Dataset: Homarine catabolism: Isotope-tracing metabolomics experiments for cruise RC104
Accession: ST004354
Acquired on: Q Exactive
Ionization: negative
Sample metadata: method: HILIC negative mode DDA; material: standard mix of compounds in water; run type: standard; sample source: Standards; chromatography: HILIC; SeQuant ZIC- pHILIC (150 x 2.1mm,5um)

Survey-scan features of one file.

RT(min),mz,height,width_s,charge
12.13,100.0028,1.0e4,16,-
12.16,100.9449,1.5e4,22,-
12.16,61.0041,1.4e4,35,-
12.16,229.9979,1.1e4,12,-
12.18,300.9240,1.6e4,54,-
12.18,254.0005,1.5e4,8,-
12.18,135.0302,1.3e4,11,-
12.20,191.9749,6.4e4,68,-
12.20,61.0363,2.7e4,19,-
12.21,121.0283,4.1e4,67,-
12.21,132.8668,2.0e4,41,-
12.21,135.0348,1.4e4,12,-
12.23,268.1039,2.5e4,15,-
12.23,156.9386,1.8e4,74,-
12.23,147.0289,1.3e4,31,-
12.23,172.0620,1.3e4,11,-
12.23,228.9333,1.2e4,10,-
12.23,173.0462,1.0e4,12,-
12.25,662.1024,4.6e4,17,1
12.25,125.8988,1.7e4,23,-
12.27,116.0242,1.6e4,14,-
12.27,125.8988,1.2e4,14,-
12.27,166.0613,1.1e4,16,-
12.29,117.0032,4.2e4,28,-
12.29,255.9230,1.5e4,32,-
12.29,211.0667,1.3e4,20,-
12.29,256.4233,1.2e4,28,-
12.31,558.0644,5.0e4,17,-
12.31,168.9984,1.7e4,10,-
12.31,92.9586,1.5e4,7,-
12.31,262.9013,1.1e4,5,-
12.33,195.9468,1.5e4,16,-
12.33,135.9603,1.4e4,41,-
12.33,278.5284,1.3e4,11,-
12.33,103.0388,1.2e4,17,-
12.33,302.9213,1.1e4,9,-
12.36,288.9580,1.3e4,24,-
12.36,148.0619,1.3e4,14,-
12.36,133.0590,1.0e4,10,-
12.38,250.9630,9.7e3,8,-
12.39,117.0182,6.5e4,51,-
12.39,80.9734,1.7e4,15,-
12.39,239.1399,1.4e4,20,-
12.39,264.4121,1.3e4,6,-
12.42,150.9584,3.7e4,10,-
12.42,212.0182,3.2e4,35,-
12.42,261.9132,1.7e4,19,-
12.42,136.9571,1.2e4,45,-
12.42,242.9332,1.2e4,13,-
12.44,61.0365,1.8e4,6,-
12.44,340.9164,1.5e4,9,-
12.44,215.9932,1.3e4,27,-
12.44,184.0067,1.3e4,76,-
12.44,212.0265,1.3e4,13,-
12.46,192.9754,2.1e4,31,-
12.46,74.9884,1.7e4,68,-
12.46,212.3616,9.8e3,13,-
12.48,210.9859,3.0e4,12,-
12.48,208.9493,2.9e4,39,-
12.48,220.9442,1.2e4,17,-
12.48,107.0490,1.0e4,17,-
12.50,254.9129,1.1e4,15,-
12.53,100.9448,1.3e4,12,-
12.53,179.9412,1.3e4,21,-
12.53,134.8641,1.0e4,16,-
12.55,123.9009,3.3e4,81,-
12.55,189.9784,1.4e4,14,-
12.57,628.0440,2.5e4,18,-
12.57,265.9677,1.5e4,10,-
12.57,87.0187,1.1e4,39,-
12.59,207.9766,5.8e4,18,-
12.59,303.0352,2.9e4,18,-
12.59,194.9694,1.4e4,47,-
12.59,267.9026,1.3e4,14,-
12.61,141.0004,6.7e4,30,-
12.61,97.0395,4.8e4,11,-
12.61,138.0663,4.4e4,17,-
12.61,66.0085,4.4e4,6,-
12.61,125.0345,4.3e4,26,-
12.61,114.0185,3.1e4,11,-
12.61,135.0301,2.5e4,11,-
12.61,61.0254,2.1e4,35,-
12.61,172.0621,2.0e4,20,-
12.61,140.0455,1.9e4,28,-
12.61,133.0397,1.3e4,22,-
12.61,319.8858,1.2e4,10,-
12.61,98.0347,1.2e4,10,-
12.61,82.0479,1.2e4,22,-
12.61,84.0190,1.1e4,10,-
12.61,223.9543,1.0e4,15,-
12.61,161.0824,1.0e4,20,-
12.63,293.1759,2.1e4,41,-
12.63,90.0085,1.6e4,21,-
12.63,157.0002,1.6e4,102,-
12.65,122.0235,3.0e4,6,-
12.65,212.2385,2.6e4,13,-
12.65,139.9746,1.1e4,17,-
12.67,211.2795,4.7e4,15,-
12.67,121.0283,3.7e4,28,-
12.67,241.9231,1.2e4,9,-
